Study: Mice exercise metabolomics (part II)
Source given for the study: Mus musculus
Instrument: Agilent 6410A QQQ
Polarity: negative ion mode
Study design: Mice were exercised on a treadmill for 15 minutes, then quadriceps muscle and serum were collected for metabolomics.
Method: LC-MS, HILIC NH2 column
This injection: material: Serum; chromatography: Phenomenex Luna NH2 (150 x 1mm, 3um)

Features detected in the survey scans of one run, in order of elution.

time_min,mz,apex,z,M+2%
32.62,336.900,1.6e3,-,-
32.62,284.272,9.9e2,-,-
32.62,234.010,8.2e2,-,-
32.65,234.924,1.9e3,-,-
32.65,195.034,6.8e2,-,-
32.67,199.171,1.1e3,-,-
32.67,386.825,6.6e2,-,-
32.69,280.986,8.3e2,-,-
32.69,289.909,7.0e2,-,-
32.70,325.023,1.7e3,-,-
32.70,230.987,1.1e3,-,-
32.72,208.073,2.0e3,-,-
32.72,227.205,1.2e3,-,-
32.72,136.894,7.8e2,-,-
32.72,250.043,6.6e2,-,-
32.74,173.961,8.3e2,-,-
32.74,160.846,7.9e2,-,-
32.75,292.892,7.7e2,-,-
32.75,124.010,7.3e2,-,-
32.77,193.057,2.0e3,-,-
32.77,195.814,1.8e3,-,-
32.77,199.809,1.0e3,-,-
32.79,336.901,1.7e3,-,-
32.79,209.073,1.1e3,-,-
32.79,332.920,8.2e2,-,-
32.79,326.034,6.9e2,-,-
32.80,143.110,2.0e3,-,-
32.80,263.058,1.4e3,-,-
32.80,162.839,8.3e2,-,-
32.80,211.067,7.6e2,-,-
32.80,286.104,7.6e2,-,-
32.80,310.905,7.6e2,-,-
32.82,364.890,9.9e2,-,-
32.82,326.028,6.9e2,-,-
32.82,354.857,6.8e2,-,-
32.84,234.006,1.1e3,-,-
32.84,180.992,8.7e2,-,-
32.84,271.161,8.1e2,-,-
32.85,314.908,1.1e3,-,-
32.87,327.024,8.1e2,-,-
